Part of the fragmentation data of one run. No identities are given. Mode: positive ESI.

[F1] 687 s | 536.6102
peaks = {95.0889: 91, 142.9388: 261, 163.1405: 78, 197.9730: 84, 200.9581: 80, 213.1161: 88, 224.1985: 76, 226.9491: 226, 227.9511: 80, 262.9674: 86, 265.9590: 240, 271.1208: 78, 279.1858: 76, 284.3318: 91, 297.1645: 91, 383.3172: 101, 409.2004: 76, 425.1140: 76, 469.3232: 78, 470.3360: 164, 481.2731: 78, 492.5326: 131, 495.2306: 76, 519.2866: 84, 531.8291: 78, 533.3621: 188, 534.8363: 105, 536.6108: 999}

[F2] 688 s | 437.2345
peaks = {165.0173: 47, 172.1229: 39, 184.8899: 52, 203.0717: 39, 228.2643: 42, 242.2965: 54, 243.1243: 40, 255.9761: 47, 277.1384: 47, 289.1437: 39, 294.0376: 47, 297.0966: 42, 320.8570: 110, 374.2620: 44, 434.2845: 55, 434.3899: 44, 435.1983: 46, 435.2176: 32, 435.2849: 34, 435.3818: 41, 437.2359: 999}

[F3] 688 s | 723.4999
peaks = {91.9826: 135, 137.1444: 135, 189.1275: 144, 226.9499: 199, 252.8765: 113, 284.1131: 125, 300.2713: 115, 304.2366: 113, 329.0871: 142, 451.1618: 122, 469.2724: 387, 494.5544: 192, 495.2957: 449, 586.4780: 154, 587.4876: 178, 652.4470: 163, 655.9874: 154, 657.3555: 180, 659.4020: 166, 660.5883: 151, 685.4347: 149, 719.4348: 293, 719.8143: 290, 720.4071: 146, 720.4497: 183, 720.8230: 211, 721.5165: 348, 723.5038: 999}

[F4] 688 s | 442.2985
peaks = {111.0413: 216, 161.0909: 238, 209.0425: 184, 217.1128: 229, 226.9536: 203, 243.1150: 194, 243.2858: 175, 254.2880: 238, 271.0461: 166, 273.0584: 207, 304.7228: 166, 318.0821: 234, 361.1758: 184, 380.0248: 203, 395.2672: 171, 399.2362: 238, 438.5020: 203, 439.1691: 189, 439.2451: 180, 439.3484: 189, 439.5003: 787, 440.2337: 153, 440.5071: 252, 442.2978: 999}

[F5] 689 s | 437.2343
peaks = {115.0772: 66, 149.0219: 45, 161.0131: 59, 183.9688: 51, 206.9879: 48, 214.2549: 52, 230.9854: 57, 242.2756: 60, 245.0156: 60, 247.7898: 48, 265.9595: 65, 310.0906: 52, 340.7357: 59, 357.1261: 65, 368.1480: 60, 371.1596: 41, 372.1678: 59, 377.1372: 46, 391.1720: 46, 397.4081: 55, 405.2227: 55, 434.1715: 45, 434.2825: 155, 434.3913: 50, 434.7606: 51, 435.2199: 102, 435.2779: 65, 437.2385: 999}

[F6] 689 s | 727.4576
peaks = {211.2070: 54, 226.9517: 78, 227.1238: 49, 228.1748: 55, 231.9695: 49, 235.2029: 50, 252.8733: 98, 454.9123: 49, 488.7793: 55, 559.5203: 55, 561.8578: 60, 594.5000: 123, 595.5314: 55, 605.3994: 70, 618.4143: 52, 645.5177: 58, 657.4380: 94, 658.4021: 62, 662.4384: 149, 663.4485: 86, 685.3514: 67, 685.4387: 130, 706.5786: 51, 723.5078: 143, 724.4930: 122, 725.4948: 97, 725.5392: 94, 727.4614: 999}

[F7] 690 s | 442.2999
peaks = {111.0459: 297, 190.1147: 297, 193.7931: 290, 226.9559: 425, 232.1301: 263, 245.0686: 236, 245.0935: 263, 253.1254: 243, 265.9725: 418, 282.3188: 290, 283.1721: 236, 315.1580: 257, 329.9119: 250, 331.1711: 243, 333.0789: 338, 341.1878: 304, 371.1711: 324, 396.4208: 250, 406.7104: 310, 407.2283: 331, 439.2466: 391, 439.5069: 999, 440.2261: 196, 440.3057: 297, 440.4478: 358, 442.3021: 972}

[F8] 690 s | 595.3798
peaks = {155.0673: 69, 158.9662: 155, 170.1132: 90, 173.0827: 77, 226.9491: 175, 227.9488: 80, 256.1482: 90, 282.3212: 93, 313.3331: 94, 326.8814: 85, 327.1586: 75, 362.9292: 82, 366.1960: 69, 388.8528: 74, 390.8461: 74, 430.9269: 78, 458.9426: 77, 460.9375: 107, 461.2238: 75, 493.5609: 70, 494.5503: 77, 525.2807: 275, 526.2950: 155, 576.4089: 130, 593.3289: 149, 593.4455: 77, 593.4862: 78, 595.3800: 999}

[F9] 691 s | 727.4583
peaks = {177.9022: 70, 200.9503: 66, 209.0340: 69, 235.2481: 73, 300.8995: 86, 312.2603: 77, 314.1968: 67, 347.0831: 72, 387.1662: 78, 420.9522: 67, 520.5770: 75, 522.6043: 73, 552.4000: 67, 593.5160: 67, 594.5047: 110, 595.5085: 83, 613.8875: 67, 624.3961: 69, 660.4246: 101, 661.4637: 75, 662.4385: 147, 663.4509: 136, 685.4387: 101, 698.5056: 69, 724.5757: 132, 725.4380: 90, 725.5281: 150, 727.4567: 999}

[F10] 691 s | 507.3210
peaks = {133.0845: 98, 134.0944: 100, 141.1661: 133, 153.0622: 161, 169.1515: 103, 197.2098: 117, 197.9736: 98, 220.1440: 98, 250.2546: 98, 254.2818: 100, 270.3193: 149, 334.1541: 107, 371.1523: 112, 388.8520: 105, 421.2218: 212, 437.2351: 252, 441.2886: 126, 459.2117: 110, 460.3267: 100, 466.4984: 142, 469.2523: 124, 473.2478: 105, 492.5474: 135, 504.3271: 121, 504.5101: 318, 505.1868: 103, 505.3239: 154, 507.3280: 999}

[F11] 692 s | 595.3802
peaks = {133.1001: 68, 158.9682: 55, 171.0666: 72, 203.1420: 59, 217.1096: 59, 221.1839: 60, 227.1434: 65, 229.0672: 57, 230.1106: 60, 235.1526: 60, 275.1268: 75, 282.3070: 65, 362.9263: 109, 388.8559: 101, 469.2411: 89, 482.5263: 56, 492.5526: 129, 513.3981: 61, 518.2528: 60, 524.2371: 77, 525.2846: 240, 536.5161: 60, 555.4502: 69, 576.3823: 75, 578.4184: 81, 592.3459: 69, 593.4556: 56, 595.3788: 999}

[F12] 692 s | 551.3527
peaks = {119.0862: 87, 127.0602: 115, 171.0660: 87, 172.0624: 88, 199.0939: 76, 241.0767: 83, 310.3166: 88, 312.3147: 92, 315.1383: 105, 324.2838: 88, 330.9807: 90, 357.3044: 101, 381.0992: 72, 399.3124: 72, 417.0479: 96, 464.5132: 108, 467.2514: 74, 480.3253: 97, 481.2617: 76, 493.5399: 74, 516.4734: 103, 532.6783: 81, 540.8258: 97, 548.3301: 108, 548.4012: 78, 548.6161: 150, 549.7321: 76, 551.3545: 999}

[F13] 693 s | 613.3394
peaks = {103.0791: 101, 129.9912: 98, 166.0487: 73, 215.1255: 71, 217.1063: 73, 282.3238: 103, 316.2488: 82, 336.3577: 73, 356.0649: 100, 374.9274: 78, 389.2393: 76, 391.1814: 76, 420.0040: 73, 496.4847: 75, 527.2216: 71, 527.8981: 71, 547.3112: 75, 567.4729: 85, 578.3389: 89, 610.3987: 91, 610.4679: 89, 610.6252: 73, 610.9597: 89, 611.1820: 128, 611.3208: 87, 611.4260: 94, 611.5137: 117, 613.3353: 999}

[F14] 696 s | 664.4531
peaks = {158.9672: 127, 226.9557: 110, 258.8854: 97, 305.1819: 93, 346.7903: 93, 378.2000: 110, 396.2102: 97, 420.2177: 93, 430.9158: 248, 436.2078: 188, 441.2532: 135, 446.3811: 127, 482.5369: 91, 498.9091: 99, 524.8773: 110, 533.3650: 97, 577.4607: 93, 594.5029: 106, 610.3964: 93, 622.3986: 133, 623.3738: 99, 629.3693: 108, 643.4372: 93, 660.4254: 167, 660.5374: 99, 661.4448: 184, 662.4352: 610, 664.4559: 999}

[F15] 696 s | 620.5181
peaks = {124.0080: 80, 127.9282: 95, 167.1463: 104, 199.0645: 91, 244.0907: 102, 265.9702: 100, 273.6970: 98, 277.1586: 93, 282.3145: 111, 284.2241: 78, 290.1805: 91, 333.9578: 89, 382.3061: 80, 483.3022: 80, 488.7562: 98, 510.5521: 97, 540.3143: 80, 554.4181: 104, 554.4790: 89, 575.3391: 117, 582.4838: 111, 584.3779: 95, 600.4603: 84, 601.5922: 78, 602.4249: 139, 617.3626: 93, 618.4125: 321, 620.5204: 999}

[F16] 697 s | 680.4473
peaks = {121.1019: 268, 155.1153: 359, 165.0890: 281, 184.1115: 346, 189.0866: 281, 201.0321: 287, 203.0662: 294, 221.0871: 268, 242.0242: 274, 252.8842: 268, 343.9534: 320, 345.2132: 327, 380.1959: 268, 451.3313: 294, 457.3085: 307, 497.4449: 268, 537.4590: 274, 551.3306: 366, 576.9395: 287, 613.3382: 777, 642.4282: 287, 676.9351: 294, 677.3752: 450, 677.4127: 450, 677.4470: 274, 678.4424: 999, 678.4740: 999, 680.4408: 862}

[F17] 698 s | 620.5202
peaks = {110.1034: 40, 160.9540: 32, 195.1296: 37, 197.9757: 41, 244.8926: 41, 250.2442: 67, 254.2777: 34, 262.2415: 32, 264.9655: 32, 265.9648: 37, 305.1563: 32, 332.2202: 38, 334.2423: 32, 360.1428: 37, 376.2734: 32, 395.1988: 40, 402.7599: 32, 549.1331: 35, 563.8752: 42, 602.1855: 40, 602.4142: 38, 602.4648: 48, 603.4139: 40, 617.3898: 57, 617.8958: 55, 618.4089: 109, 618.5104: 46, 620.5186: 999}

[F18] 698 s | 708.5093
peaks = {226.9454: 82, 265.9631: 69, 271.1370: 55, 430.9442: 60, 439.1996: 217, 440.2050: 95, 495.2631: 999, 496.2670: 320, 550.3510: 49, 551.3259: 326, 552.3317: 173, 553.3452: 48, 607.3826: 194, 608.3992: 96, 620.3000: 68, 642.4104: 89, 643.4124: 61, 644.4254: 53, 663.4496: 526, 664.4570: 433, 665.4485: 171, 704.5619: 49, 704.7982: 50, 705.6803: 54, 705.8002: 87, 706.4789: 81, 706.5206: 68, 708.5099: 539}

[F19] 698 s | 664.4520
peaks = {158.9664: 171, 172.1146: 74, 183.0994: 71, 226.9510: 133, 231.0928: 80, 252.8959: 67, 294.1664: 67, 304.9790: 70, 362.9250: 148, 369.2531: 73, 380.9166: 73, 396.2118: 77, 397.1874: 67, 430.9154: 82, 438.2267: 101, 439.2015: 89, 449.3529: 73, 450.7378: 82, 495.2619: 117, 496.2651: 104, 551.3290: 89, 651.4971: 77, 660.7090: 79, 661.4424: 103, 661.5103: 86, 662.4318: 690, 662.7625: 83, 664.4543: 999}

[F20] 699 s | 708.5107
peaks = {142.9107: 27, 383.0602: 44, 439.1114: 278, 439.2158: 21, 440.1161: 109, 495.1628: 999, 496.1650: 331, 497.1692: 83, 551.2134: 577, 552.2153: 257, 553.2199: 40, 607.2668: 152, 608.2661: 76, 609.2723: 24, 616.7067: 22, 627.3678: 36, 637.2803: 25, 640.2786: 24, 642.2767: 95, 643.2838: 42, 644.2983: 24, 663.3149: 652, 664.3157: 386, 664.4241: 26, 665.3262: 31, 666.3185: 33, 704.6238: 23, 705.3989: 31}

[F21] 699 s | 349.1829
peaks = {131.9641: 666, 151.0086: 681, 182.8602: 887, 188.2218: 634, 232.9249: 729, 273.1531: 555, 288.1710: 618, 303.0813: 571, 347.0604: 999, 347.1593: 571}

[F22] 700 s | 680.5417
peaks = {127.1240: 50, 226.9093: 60, 265.8995: 46, 384.0527: 61, 429.1272: 48, 439.1126: 161, 440.1194: 135, 441.1063: 46, 495.1617: 622, 496.1670: 290, 497.1716: 82, 506.1540: 53, 551.2148: 215, 552.2228: 141, 583.7321: 58, 607.2576: 118, 608.2753: 62, 610.2713: 62, 615.2448: 47, 636.2960: 102, 658.6401: 56, 663.3153: 999, 664.3154: 342, 664.6056: 60, 665.3272: 101, 666.3267: 80, 677.2751: 92, 678.3261: 69}

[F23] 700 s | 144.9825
peaks = {83.0458: 48, 103.9345: 648, 104.9343: 59, 105.9319: 428, 105.9672: 51, 121.9406: 467, 122.9408: 80, 123.9380: 271, 131.9343: 999, 133.8820: 37, 133.9330: 619, 134.9343: 86}

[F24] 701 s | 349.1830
peaks = {160.1035: 396, 188.8208: 421, 195.0237: 297, 209.0316: 471, 270.8958: 495, 311.0364: 413, 347.0594: 999, 347.1000: 330}

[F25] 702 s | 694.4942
peaks = {190.1662: 102, 227.0078: 87, 290.2379: 83, 327.1594: 87, 337.2338: 85, 352.8843: 83, 362.2866: 102, 420.9962: 117, 421.0266: 102, 439.3109: 96, 495.3834: 999, 495.5438: 102, 496.3877: 181, 551.4608: 336, 552.4610: 192, 607.2203: 100, 624.6134: 85, 625.1210: 85, 625.5640: 94, 649.5884: 89, 650.5901: 185, 663.6185: 234, 664.6205: 362, 666.6166: 117, 671.6006: 94, 691.5880: 113, 691.6266: 153, 692.3038: 96}

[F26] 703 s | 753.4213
peaks = {94.0887: 187, 94.1134: 61, 96.0993: 83, 135.1133: 66, 227.1968: 66, 245.1871: 66, 296.2574: 74, 419.8531: 72, 448.0146: 61, 463.3182: 63, 526.9730: 62, 539.0682: 61, 551.4679: 67, 561.6022: 67, 613.0515: 77, 618.5656: 77, 620.5760: 66, 673.7070: 77, 683.5994: 81, 685.6024: 999, 686.6050: 278, 687.6094: 129, 688.6226: 102, 703.6025: 66, 711.5552: 113, 734.7068: 62, 749.6388: 84, 751.6782: 91}

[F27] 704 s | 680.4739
peaks = {309.2644: 41, 320.0650: 37, 347.1854: 37, 363.2650: 41, 364.2620: 44, 383.2330: 60, 384.2410: 68, 439.3082: 204, 440.3146: 137, 463.3596: 38, 495.3854: 999, 496.3892: 376, 497.3881: 59, 497.5337: 47, 521.0570: 42, 551.4600: 430, 552.4670: 180, 564.7322: 39, 607.5424: 137, 608.5375: 85, 637.5718: 48, 638.5670: 46, 663.6118: 961, 663.6873: 56, 664.6161: 522, 665.6131: 97, 677.5707: 63, 678.6417: 55}

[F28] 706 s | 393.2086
peaks = {158.9302: 619, 204.0498: 289, 226.9049: 999, 239.1015: 314, 287.8718: 363, 365.0957: 471, 375.7199: 347, 390.1436: 396, 391.0913: 198, 391.1190: 727}

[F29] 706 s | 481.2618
peaks = {127.1269: 348, 150.0742: 265, 177.0734: 356, 191.9789: 280, 210.0747: 378, 226.2053: 310, 254.2370: 628, 255.2402: 272, 258.2328: 295, 277.2248: 288, 283.1206: 288, 284.1361: 333, 293.1174: 371, 311.8586: 318, 345.1430: 310, 346.9978: 303, 408.3742: 288, 411.0529: 325, 419.1579: 272, 432.9137: 272, 441.2065: 999, 461.1088: 333, 465.4520: 272, 479.1452: 303, 479.2444: 265, 479.2749: 325, 479.4450: 295, 481.2549: 477}

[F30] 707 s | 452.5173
peaks = {259.2363: 683, 302.0201: 649, 310.0654: 613, 367.0549: 823, 377.1408: 631, 394.1374: 911, 419.1742: 894, 419.6632: 999, 449.2675: 754, 450.1459: 526}

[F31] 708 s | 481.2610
peaks = {129.0586: 36, 200.0995: 33, 223.0627: 41, 226.9523: 58, 230.2472: 45, 254.2852: 78, 255.2950: 51, 256.2602: 40, 257.1065: 43, 258.2777: 40, 275.1613: 47, 282.3085: 35, 285.2925: 36, 287.0703: 41, 353.1913: 38, 363.1728: 45, 393.1778: 49, 402.4068: 37, 423.2388: 43, 441.2938: 122, 442.2663: 42, 445.3270: 37, 461.3957: 34, 476.2278: 51, 478.2999: 36, 479.2487: 38, 479.4691: 37, 481.2637: 999}

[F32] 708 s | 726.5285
peaks = {119.0859: 222, 120.0858: 31, 133.0687: 33, 135.0805: 37, 226.9481: 32, 287.1580: 30, 547.4045: 49, 634.4083: 29, 642.3535: 32, 657.3660: 37, 659.4803: 33, 661.4147: 37, 662.4401: 94, 663.4394: 34, 681.4692: 95, 682.4789: 84, 683.5181: 31, 685.4371: 999, 686.4380: 575, 687.4449: 158, 688.4606: 65, 689.7849: 30, 707.8060: 33, 722.4862: 39, 723.5798: 73, 724.5874: 99, 724.6960: 39, 726.5317: 215}

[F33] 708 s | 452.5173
peaks = {141.1640: 47, 151.0892: 47, 188.0811: 46, 214.2518: 50, 226.2546: 52, 228.2685: 76, 263.2076: 51, 288.6844: 52, 385.2309: 48, 436.3594: 54, 437.2288: 48, 449.3934: 54, 450.2418: 62, 452.5201: 999}

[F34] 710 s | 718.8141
peaks = {173.1523: 106, 226.9491: 174, 316.2149: 102, 366.1789: 85, 376.2522: 83, 383.2254: 91, 419.2966: 80, 512.2801: 76, 541.8889: 82, 565.2258: 78, 608.5397: 76, 624.0538: 91, 641.5096: 98, 646.5264: 76, 649.4025: 76, 650.4403: 239, 651.4435: 100, 652.4472: 161, 675.3677: 139, 691.4758: 78, 695.0602: 91, 715.2752: 76, 715.3864: 102, 715.4214: 198, 715.5440: 126, 716.4206: 109, 716.8038: 169, 718.8162: 999}

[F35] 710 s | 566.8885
peaks = {89.9892: 155, 90.9774: 180, 158.9629: 999, 171.0644: 169, 195.0995: 212, 226.9510: 805, 228.9503: 169, 252.0459: 155, 293.2088: 176, 294.9372: 349, 327.2050: 158, 362.9307: 690, 363.9648: 162, 364.9261: 183, 430.9097: 474, 458.9581: 223, 503.2181: 158, 509.5375: 158, 522.3353: 183, 522.5526: 341, 530.3166: 162, 542.0590: 180, 564.6152: 212, 565.1987: 183, 565.2802: 270, 565.3356: 363, 565.3701: 402, 566.8865: 187}

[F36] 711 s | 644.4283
peaks = {122.1003: 98, 125.9382: 90, 128.0721: 126, 136.1156: 248, 137.1164: 96, 164.9252: 86, 200.9500: 80, 264.2637: 88, 265.9618: 84, 302.2505: 96, 310.8610: 82, 336.9171: 106, 356.2339: 102, 367.1803: 112, 437.2400: 164, 525.5060: 92, 530.3991: 112, 566.9102: 94, 573.3398: 94, 608.2437: 90, 623.4643: 120, 640.4081: 136, 640.4492: 168, 641.3281: 90, 641.4211: 266, 642.4108: 999, 642.8511: 88, 644.4271: 584}

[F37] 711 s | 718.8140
peaks = {122.0938: 158, 158.9659: 96, 189.0836: 92, 226.9550: 114, 243.9504: 117, 307.1700: 96, 336.9500: 96, 362.9244: 114, 379.9355: 92, 427.3172: 100, 438.2268: 98, 444.8764: 102, 452.5154: 133, 463.3801: 94, 498.2835: 112, 508.5406: 119, 648.3997: 189, 649.4456: 106, 650.4441: 287, 651.4366: 177, 652.4442: 110, 715.3767: 123, 715.4250: 96, 716.4232: 148, 716.6349: 104, 716.7881: 129, 717.1431: 123, 718.8121: 999}

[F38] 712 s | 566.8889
peaks = {158.9628: 329, 190.9403: 144, 226.9504: 999, 240.2707: 118, 265.9577: 234, 267.1957: 129, 268.2900: 129, 287.1393: 138, 294.9334: 467, 305.1631: 129, 362.9250: 473, 363.9258: 205, 430.9117: 574, 431.9218: 138, 450.3743: 121, 454.5315: 146, 498.8803: 113, 509.2709: 113, 510.5574: 211, 521.8335: 124, 522.5532: 124, 530.5304: 124, 535.8271: 118, 537.5351: 124, 563.4121: 124, 564.5936: 211, 565.2780: 127, 565.3358: 144}

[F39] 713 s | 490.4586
peaks = {142.0634: 52, 149.0188: 36, 188.0967: 60, 201.0373: 34, 242.2823: 84, 261.1280: 71, 263.1613: 38, 270.3173: 72, 276.1615: 43, 284.8075: 36, 285.0931: 35, 293.2903: 40, 302.1015: 37, 308.9512: 48, 319.1332: 34, 320.1330: 43, 351.2177: 42, 361.0958: 40, 420.8944: 41, 423.2329: 36, 439.2393: 50, 453.2476: 43, 487.2661: 38, 487.3453: 40, 488.3192: 73, 488.4781: 73, 488.8517: 44, 490.4566: 999}

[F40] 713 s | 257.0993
peaks = {160.1062: 69, 184.0570: 80, 184.1110: 56, 189.0916: 75, 239.1034: 67, 249.9205: 58, 257.1008: 999}

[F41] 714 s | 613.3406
peaks = {108.0800: 369, 108.1058: 77, 135.1170: 83, 199.1679: 96, 243.9377: 79, 254.2813: 94, 278.2723: 94, 282.1101: 98, 282.3308: 122, 307.2743: 85, 339.0463: 92, 356.2223: 94, 388.2705: 83, 391.1898: 94, 474.9629: 102, 495.5677: 85, 548.5036: 115, 551.3094: 81, 578.8662: 122, 588.3813: 100, 594.4169: 102, 604.3911: 94, 609.6644: 122, 610.4055: 160, 610.9014: 111, 611.3456: 209, 611.3981: 111, 613.3405: 999}

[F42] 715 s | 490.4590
peaks = {156.0755: 11, 158.9667: 14, 174.9436: 12, 216.9276: 14, 226.9498: 11, 240.2618: 12, 268.1534: 11, 270.3107: 19, 279.1826: 12, 285.0324: 11, 314.7960: 13, 321.2377: 12, 336.7887: 11, 357.7036: 11, 375.2861: 12, 376.9381: 14, 379.1942: 13, 406.7845: 11, 421.9521: 11, 448.1896: 14, 473.2724: 19, 477.9384: 11, 487.2749: 11, 487.3218: 15, 488.3339: 31, 488.4497: 13, 488.8395: 14, 490.4594: 999}

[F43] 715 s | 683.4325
peaks = {122.0979: 68, 158.9642: 71, 176.1460: 71, 215.1257: 52, 226.9460: 141, 246.1090: 55, 247.1404: 52, 272.1476: 51, 283.1639: 55, 296.1841: 51, 358.1968: 52, 399.2372: 63, 430.9106: 87, 447.9242: 54, 496.2810: 63, 497.4167: 52, 499.4206: 59, 509.3075: 51, 562.3738: 53, 598.3339: 58, 613.2695: 53, 613.3421: 58, 627.3668: 53, 650.4110: 58, 680.5647: 81, 681.4378: 74, 681.6295: 77, 683.4335: 999}

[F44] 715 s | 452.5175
peaks = {173.0769: 65, 187.0717: 44, 193.1249: 49, 239.1494: 66, 242.2820: 49, 254.0495: 48, 256.2940: 65, 293.1674: 43, 317.1273: 66, 336.3286: 50, 369.2152: 76, 393.2013: 35, 409.3656: 49, 413.2647: 52, 433.1454: 55, 433.4391: 48, 450.3073: 50, 452.5182: 999}

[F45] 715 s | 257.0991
peaks = {117.9466: 87, 212.1324: 71, 213.1395: 83, 238.9986: 63, 255.1928: 80, 257.0995: 999}

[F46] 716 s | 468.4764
peaks = {107.0862: 49, 129.9930: 83, 155.1822: 74, 225.0733: 60, 242.2946: 62, 254.2533: 52, 256.2566: 63, 265.9679: 99, 266.9562: 57, 279.2732: 53, 296.2991: 58, 317.1743: 50, 325.0668: 64, 333.9468: 74, 354.7971: 53, 366.4261: 48, 373.2158: 57, 403.1698: 54, 433.4434: 58, 450.4667: 480, 451.4668: 123, 452.4609: 53, 452.5032: 54, 453.4690: 55, 465.2848: 55, 466.2040: 49, 466.5342: 999, 468.4757: 93}

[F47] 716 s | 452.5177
peaks = {173.0827: 85, 193.0785: 82, 197.9764: 62, 228.2683: 40, 279.1701: 74, 307.2018: 80, 329.0802: 58, 353.3628: 68, 363.3618: 67, 372.1652: 80, 382.3022: 67, 419.7567: 84, 450.2411: 60, 450.2791: 62, 450.3129: 87, 450.4016: 75, 452.5187: 999}

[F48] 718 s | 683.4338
peaks = {116.9934: 43, 155.0631: 49, 175.1283: 51, 183.0947: 53, 226.9454: 45, 252.8714: 43, 379.9357: 68, 402.2621: 46, 430.9208: 50, 436.2378: 43, 439.1949: 45, 452.3294: 43, 464.2934: 43, 474.9246: 47, 543.3808: 43, 552.3202: 57, 613.3357: 61, 618.4117: 64, 645.4532: 45, 647.4641: 84, 656.3954: 60, 680.4064: 47, 680.5450: 84, 681.3987: 45, 681.4504: 126, 681.5054: 67, 681.5450: 80, 683.4319: 999}

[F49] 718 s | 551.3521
peaks = {111.1169: 41, 183.0893: 35, 243.2454: 38, 254.2849: 49, 256.2578: 63, 271.3116: 34, 278.2794: 31, 283.1143: 33, 284.3025: 32, 419.9604: 34, 464.5164: 33, 475.8880: 39, 481.2615: 114, 482.2700: 42, 483.2494: 33, 492.5427: 34, 493.5459: 34, 508.2205: 37, 508.4018: 34, 508.4467: 34, 508.5423: 999, 508.6607: 35, 509.5482: 320, 510.5437: 37, 535.5731: 41, 544.5413: 39, 549.4129: 56, 551.3546: 546}

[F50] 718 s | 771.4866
peaks = {129.9847: 111, 133.1005: 68, 158.9637: 162, 160.9671: 62, 187.0503: 69, 226.9491: 256, 227.9615: 72, 255.1393: 69, 315.1959: 86, 320.8604: 64, 362.9259: 152, 430.9141: 80, 435.1701: 65, 456.9422: 62, 494.5796: 122, 498.9030: 186, 511.5524: 62, 566.8897: 107, 634.8892: 118, 636.4280: 62, 637.4086: 90, 642.4781: 68, 701.3961: 86, 703.4165: 71, 768.6592: 72, 769.4399: 90, 769.5325: 93, 771.4873: 999}

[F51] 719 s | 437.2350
peaks = {58.9016: 55, 122.1002: 59, 129.9868: 68, 262.3128: 68, 264.1599: 45, 265.9582: 57, 266.9523: 50, 280.1746: 47, 298.9755: 45, 315.1600: 45, 347.1379: 68, 349.1878: 53, 367.1303: 58, 390.3399: 67, 396.9818: 58, 406.2189: 57, 429.2278: 55, 434.2820: 107, 434.7128: 50, 435.2247: 83, 435.2915: 82, 435.3230: 104, 437.2354: 999}

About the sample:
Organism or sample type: Cyanobacteria
Instrument: maXis
Preparation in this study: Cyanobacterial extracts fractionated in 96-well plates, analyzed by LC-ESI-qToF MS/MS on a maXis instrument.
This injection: method: LC-ESI-qToF MS/MS, maXis
Title: Cyanobacteria
Repository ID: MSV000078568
